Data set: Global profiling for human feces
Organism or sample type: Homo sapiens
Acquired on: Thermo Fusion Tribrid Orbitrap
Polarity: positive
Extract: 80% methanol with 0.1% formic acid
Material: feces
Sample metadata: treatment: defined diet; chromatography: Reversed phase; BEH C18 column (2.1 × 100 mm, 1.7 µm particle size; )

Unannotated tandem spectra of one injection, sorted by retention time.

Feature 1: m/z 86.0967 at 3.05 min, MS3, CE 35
strong, 30-100% | 71.8202 86.0966

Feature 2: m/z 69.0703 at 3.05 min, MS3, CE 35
strong, 30-100% | 50.0539 50.7114 52.3939 54.6304 55.4495 57.7374 57.8483 62.2645 62.4880 63.9524 67.5292

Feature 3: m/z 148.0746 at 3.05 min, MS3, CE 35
strong, 30-100% | 54.0343 57.0627 80.0500 108.8519

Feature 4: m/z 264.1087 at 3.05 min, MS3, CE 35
strong, 30-100% | 148.1803 178.2920 184.1241

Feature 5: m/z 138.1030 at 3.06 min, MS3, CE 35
strong, 30-100% | 59.4727 67.2118 92.8775 109.3961

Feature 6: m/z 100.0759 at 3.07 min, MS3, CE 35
medium, 5-30% | 68.1997 72.0812 78.4796 82.0651
strong, 30-100% | 56.0496 100.0760

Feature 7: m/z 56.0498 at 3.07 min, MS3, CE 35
medium, 5-30% | 52.3562 53.5176
strong, 30-100% | 56.0499

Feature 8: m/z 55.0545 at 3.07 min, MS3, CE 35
strong, 30-100% | 50.0526 50.5562

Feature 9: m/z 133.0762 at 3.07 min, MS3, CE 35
medium, 5-30% | 64.0139 65.4478 105.0436
strong, 30-100% | 53.0391 78.0341 133.0764

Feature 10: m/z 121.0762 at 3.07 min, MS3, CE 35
strong, 30-100% | 65.4281 121.0775

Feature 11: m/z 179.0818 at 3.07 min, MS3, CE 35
strong, 30-100% | 54.1898 148.1795 156.1918

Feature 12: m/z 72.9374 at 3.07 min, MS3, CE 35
medium, 5-30% | 52.1882 69.7883
strong, 30-100% | 55.9350 72.9376

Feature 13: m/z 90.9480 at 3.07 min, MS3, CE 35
strong, 30-100% | 67.3333 70.6934 72.9373

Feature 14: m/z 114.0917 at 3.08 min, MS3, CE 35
strong, 30-100% | 50.9628 90.4322

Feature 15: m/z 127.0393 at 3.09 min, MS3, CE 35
weak, 0-5% | 55.0182 57.8211 92.8034 119.1372
medium, 5-30% | 53.0387 109.0289
strong, 30-100% | 127.0391

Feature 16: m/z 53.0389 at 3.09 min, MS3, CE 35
strong, 30-100% | 51.0234 53.0391

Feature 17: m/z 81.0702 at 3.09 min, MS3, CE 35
strong, 30-100% | 53.0389 79.0548 81.0700

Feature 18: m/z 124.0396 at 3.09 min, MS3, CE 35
medium, 5-30% | 96.0448
strong, 30-100% | 78.0341 80.0499 124.0394

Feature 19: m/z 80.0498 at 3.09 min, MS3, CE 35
weak, 0-5% | 63.5161 66.9767
medium, 5-30% | 53.0388
strong, 30-100% | 80.0497

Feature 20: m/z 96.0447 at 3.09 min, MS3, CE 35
weak, 0-5% | 61.9534 73.8353 79.4985 82.3616
medium, 5-30% | 68.0497 78.0339
strong, 30-100% | 96.0445

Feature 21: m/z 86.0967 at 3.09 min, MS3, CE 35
medium, 5-30% | 60.2023 69.0705 71.5818
strong, 30-100% | 86.0969

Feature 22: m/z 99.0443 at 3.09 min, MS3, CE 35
strong, 30-100% | 51.3531 51.6384 57.5730 62.2001 62.6040 64.2930 65.6130 65.9237 69.1489 69.6377 75.0201 78.1347 78.3452 81.8014 85.0028 87.5113 87.6305 87.8676 89.9780 92.0452 92.5869 93.7176

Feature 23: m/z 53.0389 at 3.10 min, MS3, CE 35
strong, 30-100% | 50.2865 50.3749 50.5201 51.3797

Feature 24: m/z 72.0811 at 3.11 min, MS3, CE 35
weak, 0-5% | 58.8210
medium, 5-30% | 55.0546 56.0500 57.0576 70.0655
strong, 30-100% | 72.0810

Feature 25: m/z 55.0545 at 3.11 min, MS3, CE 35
strong, 30-100% | 52.3548 55.0547

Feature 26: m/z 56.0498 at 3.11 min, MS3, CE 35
strong, 30-100% | 50.8605 52.1986 52.7248 56.0498

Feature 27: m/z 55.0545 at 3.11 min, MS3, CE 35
strong, 30-100% | 50.9815 51.8019 52.5841

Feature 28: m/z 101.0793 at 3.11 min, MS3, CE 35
strong, 30-100% | 51.6954 52.1998 52.9690 53.6684 53.7651 60.4340 65.3240 67.1420 67.2952 67.6358 72.0289 73.0867 73.9518 74.6703 79.7540 81.4132 81.5626 95.2417 96.3469 97.8349

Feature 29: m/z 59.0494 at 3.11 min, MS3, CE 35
strong, 30-100% | 51.5738 51.5795 51.8508 53.9710 56.1331

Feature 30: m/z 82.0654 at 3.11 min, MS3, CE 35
strong, 30-100% | 55.0547 82.0655
